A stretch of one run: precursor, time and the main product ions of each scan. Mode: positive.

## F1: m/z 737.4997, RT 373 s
167.108:2 337.104:3 337.233:11 421.268:3 423.239:4 424.239:3 462.192:2 674.292:3 675.288:3 734.322:8 734.417:3 735.314:3 735.485:12 737.502:100

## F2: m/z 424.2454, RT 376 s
79.054:9 81.070:9 95.087:9 98.985:6 135.119:7 175.144:5 264.268:14 265.253:100 266.256:19 282.283:8 320.293:15 357.150:10 421.287:7 422.295:5

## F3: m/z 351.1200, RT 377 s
121.067:5 135.081:3 222.975:4 237.108:3 240.984:3 258.995:6 277.008:4 293.186:5 311.190:15 349.239:4 351.120:100

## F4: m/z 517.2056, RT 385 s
105.035:11 149.060:100 150.062:11 193.084:7 233.077:4 515.294:5 515.352:8

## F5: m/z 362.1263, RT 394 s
77.037:6 105.033:100 106.037:16 160.990:18 163.075:76 164.079:15 165.087:7 179.001:12 215.023:8 264.263:6 282.279:7

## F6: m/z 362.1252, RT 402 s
105.033:100 106.036:8 160.990:22 163.075:50 164.079:7 179.001:19 197.012:14 215.021:6 243.098:10

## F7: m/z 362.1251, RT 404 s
105.033:100 106.036:8 160.991:23 163.075:51 164.078:6 179.001:18 197.012:14 215.022:8 243.098:15

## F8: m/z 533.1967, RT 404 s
105.033:86 149.059:18 160.991:11 163.075:100 164.079:11 179.002:13 301.108:20 362.125:41 381.099:29 399.110:33 503.134:70 504.139:18 521.143:11 531.349:10

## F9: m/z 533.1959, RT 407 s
105.033:82 160.990:11 163.074:94 164.078:13 179.002:9 197.011:9 301.107:25 362.125:52 381.098:39 399.109:39 400.112:11 503.134:100 504.137:28 521.145:22

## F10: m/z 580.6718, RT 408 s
89.060:4 121.064:2 133.086:5 144.077:1 177.112:3 247.205:2 407.205:2 451.227:2 495.255:2 578.361:18 578.662:11 578.862:11 578.997:9 580.668:100

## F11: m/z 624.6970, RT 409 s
477.988:3 540.003:12 558.014:3 622.025:100 622.386:5 623.028:19 624.695:17

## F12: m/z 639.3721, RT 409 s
319.194:18 320.196:11 337.204:26 338.208:24 339.193:6 343.221:36 344.223:5 355.217:9 356.219:7 541.965:4 636.432:4 637.363:6 637.696:4 639.376:100

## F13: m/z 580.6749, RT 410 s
89.060:9 121.065:3 133.087:10 177.114:6 209.080:3 391.208:3 407.203:2 451.232:3 577.372:7 578.365:52 578.664:15 578.866:30 579.000:10 580.672:100

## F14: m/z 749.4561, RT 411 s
89.061:1 121.066:1 124.083:1 133.088:3 177.114:1 247.208:1 291.235:1 746.446:2 746.946:2 747.449:1 749.454:100

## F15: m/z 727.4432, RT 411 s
89.061:1 121.066:1 124.082:1 133.088:3 155.100:1 165.092:1 177.114:1 247.208:1 291.234:1 724.432:2 724.931:1 725.437:1 727.440:100

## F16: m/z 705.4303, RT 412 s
89.061:2 102.069:1 121.067:1 124.083:1 133.087:4 165.093:1 177.114:2 247.207:2 291.234:1 365.139:2 702.418:2 702.920:1 703.422:1 705.427:100

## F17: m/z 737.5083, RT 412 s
133.088:1 247.208:1 291.234:1 407.208:1 451.235:1 495.261:1 705.427:2 705.928:2 706.428:1 713.407:1 734.934:1 735.431:1 735.927:1 737.508:100

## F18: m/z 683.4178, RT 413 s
89.061:1 102.069:1 121.066:1 133.088:2 177.115:1 247.208:1 291.236:1 680.408:2 680.909:1 681.412:1 683.416:100

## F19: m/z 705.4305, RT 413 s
89.061:1 121.066:1 124.082:1 133.087:2 177.114:1 247.208:1 291.235:1 365.141:2 702.414:1 702.921:2 703.431:1 705.429:100

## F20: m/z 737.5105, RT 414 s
337.208:1 705.430:1 705.932:1 734.433:1 734.934:1 735.435:1 737.510:100

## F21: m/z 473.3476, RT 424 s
472.299:1 473.348:100

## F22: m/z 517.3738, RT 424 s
133.088:1 517.374:100

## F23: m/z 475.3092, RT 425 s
473.348:100 475.309:34

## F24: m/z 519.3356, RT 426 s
516.326:3 517.374:100 519.335:88

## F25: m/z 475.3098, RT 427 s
89.061:3 133.087:3 472.300:7 472.801:5 473.348:100 475.309:91

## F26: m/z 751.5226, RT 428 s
751.522:100

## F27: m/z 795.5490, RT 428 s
795.549:100

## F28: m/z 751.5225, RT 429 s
751.523:100

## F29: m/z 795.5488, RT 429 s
795.549:100

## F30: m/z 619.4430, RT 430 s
540.010:1 619.443:100

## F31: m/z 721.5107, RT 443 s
663.472:1 719.490:1 721.511:100

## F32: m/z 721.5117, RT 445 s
719.490:1 721.512:100

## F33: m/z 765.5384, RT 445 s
763.522:1 765.538:100

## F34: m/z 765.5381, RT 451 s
763.518:1 765.538:100

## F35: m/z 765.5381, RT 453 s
762.515:1 763.517:1 765.538:100

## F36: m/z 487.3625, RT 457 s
121.102:2 161.132:1 191.180:1 209.080:4 217.162:8 218.159:1 233.154:2 423.331:2 441.342:3 442.349:1 469.331:1 484.320:2 485.339:3 487.364:100

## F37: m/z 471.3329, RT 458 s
81.070:2 123.119:2 157.103:2 191.180:2 231.086:2 233.148:1 399.315:2 413.340:1 414.335:2 453.340:3 468.314:6 468.819:2 469.336:19 471.331:100

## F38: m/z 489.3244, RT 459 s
209.080:31 210.084:4 423.329:6 469.334:19 470.334:7 487.364:100 489.323:23

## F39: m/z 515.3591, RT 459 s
191.180:1 229.220:1 359.251:1 399.307:2 400.309:1 429.195:2 443.339:1 457.360:1 458.353:1 512.349:5 512.842:2 513.285:2 513.375:13 515.360:100

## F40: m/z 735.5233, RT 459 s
337.101:1 369.298:1 423.304:1 497.275:3 732.440:1 732.495:3 733.364:1 733.509:8 735.523:100

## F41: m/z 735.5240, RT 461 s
497.272:1 732.498:1 733.509:5 735.524:100

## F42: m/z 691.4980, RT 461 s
184.074:1 365.141:1 459.758:1 631.428:1 688.457:1 689.484:7 691.497:100

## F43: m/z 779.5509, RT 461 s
337.108:1 775.523:1 776.524:2 777.536:5 779.552:100

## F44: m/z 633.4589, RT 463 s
261.112:3 262.116:3 317.174:1 337.109:1 409.127:2 410.137:3 443.354:1 508.206:2 630.242:14 630.431:3 631.241:7 631.424:12 631.897:1 633.459:100

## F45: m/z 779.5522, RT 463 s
395.371:1 463.303:1 775.535:1 776.524:3 777.457:1 777.537:4 779.552:100

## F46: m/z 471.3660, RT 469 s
137.135:1 229.162:2 259.206:1 366.295:1 367.300:1 383.334:5 384.331:1 425.346:5 426.348:2 435.328:1 453.340:16 454.346:6 469.353:2 471.368:100

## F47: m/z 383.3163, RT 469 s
111.038:7 129.050:7 176.972:3 363.319:4 381.332:20 383.316:100

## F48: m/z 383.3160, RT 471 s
111.038:7 127.033:2 129.051:5 131.089:3 145.043:4 347.298:2 363.328:2 364.318:2 365.299:3 381.141:1 381.334:12 383.316:100

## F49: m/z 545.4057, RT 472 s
117.091:2 157.102:1 175.135:1 227.065:1 245.076:1 249.105:1 389.256:2 509.325:1 542.376:3 543.335:3 543.393:5 545.406:100

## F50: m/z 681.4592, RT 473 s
109.102:1 201.112:1 337.106:5 338.112:1 353.265:3 365.137:11 366.137:2 647.417:1 648.410:2 677.485:2 678.482:8 679.447:11 681.459:100

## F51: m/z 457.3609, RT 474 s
109.103:48 121.102:47 147.116:50 157.101:70 183.117:60 189.166:48 199.152:52 243.144:57 379.338:96 409.357:54 421.351:100 425.347:70 439.359:75 440.361:50

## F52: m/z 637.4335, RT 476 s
199.095:1 509.261:1 517.328:1 634.054:1 634.456:3 635.413:3 637.433:100

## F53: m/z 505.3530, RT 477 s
111.044:1 127.040:1 225.111:1 243.115:1 337.165:1 340.189:1 377.196:1 449.304:1 465.333:1 467.359:1 501.379:1 502.381:16 503.379:4 505.353:100

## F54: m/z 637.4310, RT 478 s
183.103:1 331.176:1 399.260:1 618.473:1 633.456:1 634.460:26 634.917:1 635.458:10 637.431:100

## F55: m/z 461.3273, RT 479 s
119.085:1 145.104:1 187.148:2 194.161:1 293.137:3 333.164:1 343.227:3 383.318:4 384.319:2 422.354:5 458.356:20 459.321:2 459.353:3 461.326:100

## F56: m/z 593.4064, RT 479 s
137.136:1 287.149:1 393.354:1 394.361:1 395.371:2 411.362:5 412.368:1 589.446:1 590.433:23 590.894:1 591.314:2 591.394:5 591.436:8 593.406:100

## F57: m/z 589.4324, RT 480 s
213.116:1 393.349:2 411.363:4 412.369:1 586.365:1 586.414:1 587.300:1 587.408:2 589.432:100

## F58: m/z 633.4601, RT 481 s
333.175:4 334.172:3 335.225:3 630.405:4 630.448:8 631.423:85 631.913:7 633.457:100

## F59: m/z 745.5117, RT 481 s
631.416:1 741.996:1 742.462:1 742.497:1 743.498:13 745.512:100

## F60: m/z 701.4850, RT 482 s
184.076:2 380.251:1 631.423:1 697.969:1 698.454:6 698.537:1 699.467:11 699.931:1 701.485:100

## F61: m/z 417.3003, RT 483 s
95.088:5 97.103:7 147.119:4 159.118:4 173.098:5 199.150:6 249.119:6 414.332:30 415.336:10 417.301:100

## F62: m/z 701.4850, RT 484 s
89.062:1 184.073:1 697.966:3 698.442:3 698.960:1 699.466:12 701.483:100

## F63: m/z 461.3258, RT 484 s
119.083:2 124.124:2 133.102:4 147.123:2 149.134:3 161.096:3 293.137:4 339.310:3 399.331:2 441.343:2 458.358:52 459.305:4 459.357:13 461.327:100

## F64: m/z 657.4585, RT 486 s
109.106:1 351.219:1 469.354:1 559.341:1 653.936:3 654.448:4 654.945:1 655.442:11 657.458:100

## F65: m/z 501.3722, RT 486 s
158.966:16 257.083:14 441.242:23 463.323:14 498.362:30 499.372:100

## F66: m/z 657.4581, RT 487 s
227.129:1 323.183:1 339.156:1 487.374:1 653.927:1 654.441:3 655.443:9 657.458:100

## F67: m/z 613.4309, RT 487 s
173.137:1 295.238:1 425.331:1 443.335:1 609.915:1 610.307:1 610.348:2 610.412:2 610.906:1 610.933:1 611.360:3 611.420:8 613.430:100

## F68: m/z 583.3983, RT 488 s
399.311:3 558.680:2 558.986:1 559.020:1 559.352:1 580.386:2 580.885:2 581.337:3 581.405:7 583.396:100

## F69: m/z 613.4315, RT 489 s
105.070:1 317.176:1 394.357:2 412.363:1 430.369:1 443.350:1 609.909:2 610.343:4 610.413:4 610.905:1 611.342:1 611.415:10 611.870:1 613.432:100

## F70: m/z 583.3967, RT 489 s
145.052:2 177.123:1 261.133:3 289.142:2 317.181:2 399.312:2 441.243:1 461.275:1 505.305:2 535.310:1 581.400:10 583.399:100

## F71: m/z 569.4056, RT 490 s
175.134:1 311.298:1 368.357:1 566.380:2 567.300:1 567.385:11 567.474:1 569.405:100

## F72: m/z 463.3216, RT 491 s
81.071:6 95.086:4 157.102:4 461.325:27 463.321:100

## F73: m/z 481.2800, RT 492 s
95.088:3 423.325:3 425.214:9 426.219:4 443.317:4 478.343:2 479.335:24 481.278:100

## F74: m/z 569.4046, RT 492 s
197.047:1 399.310:1 511.264:1 566.384:2 567.340:2 567.390:7 569.404:100

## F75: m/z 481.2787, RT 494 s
161.136:3 425.216:9 426.226:5 479.336:17 481.279:100

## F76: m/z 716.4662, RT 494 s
283.265:2 287.143:1 365.131:1 415.225:1 499.239:1 527.238:1 597.423:1 601.315:7 602.332:2 713.484:8 714.414:2 714.486:4 716.463:100

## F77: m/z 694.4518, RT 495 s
133.089:1 144.076:1 177.117:1 227.126:1 275.132:1 283.267:6 337.106:1 338.108:1 691.455:3 692.365:1 692.465:2 694.450:100

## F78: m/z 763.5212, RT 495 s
760.537:8 760.989:2 761.542:18 761.965:2 763.520:100

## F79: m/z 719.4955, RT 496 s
393.209:1 716.476:5 716.969:3 717.469:4 717.516:5 717.973:1 719.494:100

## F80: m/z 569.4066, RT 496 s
283.274:2 389.258:3 444.283:2 566.398:3 567.316:5 567.388:17 569.405:100

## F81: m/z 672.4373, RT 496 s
133.092:1 155.070:1 177.117:1 217.086:1 283.265:3 284.266:1 349.185:1 459.280:1 609.347:1 669.340:1 669.454:5 670.448:2 672.437:100

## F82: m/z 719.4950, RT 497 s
715.502:2 716.504:10 716.953:2 717.512:21 719.495:100

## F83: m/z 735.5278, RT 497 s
177.111:1 337.107:1 675.473:1 697.383:1 732.441:1 732.530:3 733.340:1 733.483:5 735.527:100

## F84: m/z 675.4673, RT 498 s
177.090:1 337.105:2 349.188:1 365.136:4 650.441:1 671.466:1 672.443:11 672.942:6 673.364:1 673.442:6 673.488:9 673.936:2 675.468:100

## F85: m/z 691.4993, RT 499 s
133.089:1 337.107:2 365.141:1 631.438:1 632.432:1 688.509:2 689.376:2 689.472:3 691.500:100

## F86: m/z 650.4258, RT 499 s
281.136:6 337.108:15 647.474:100 648.475:41 650.425:34

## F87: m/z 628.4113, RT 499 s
83.083:1 89.062:2 93.070:1 133.089:1 145.099:1 283.263:6 284.268:1 319.224:1 335.225:1 375.203:1 625.034:1 625.427:6 626.430:3 628.411:100

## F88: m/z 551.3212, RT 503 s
393.188:1 421.190:1 449.254:11 450.256:3 451.268:5 452.268:1 477.248:10 478.252:3 495.259:5 496.264:1 519.307:1 549.306:3 549.371:2 551.322:100

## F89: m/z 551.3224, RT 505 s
393.190:2 421.186:2 449.253:12 450.261:3 451.269:5 452.279:2 477.247:12 478.253:3 493.248:1 495.261:5 519.313:2 549.308:2 549.384:2 551.321:100

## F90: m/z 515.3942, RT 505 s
163.148:1 309.283:1 475.324:5 476.328:2 477.336:15 478.347:3 495.345:4 513.361:7 513.491:1 515.395:100

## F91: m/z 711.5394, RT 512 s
397.299:2 708.211:2 708.464:4 708.516:5 709.395:2 709.491:7 711.541:100

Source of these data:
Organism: Homo sapiens
MS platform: maXis
Preparation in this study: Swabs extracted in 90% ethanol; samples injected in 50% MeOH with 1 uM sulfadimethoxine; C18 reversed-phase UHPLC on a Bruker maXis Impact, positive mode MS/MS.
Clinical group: pregnant
Method: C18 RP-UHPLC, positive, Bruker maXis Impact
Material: rectal swab
Treatment: after probiotic supplement
Project: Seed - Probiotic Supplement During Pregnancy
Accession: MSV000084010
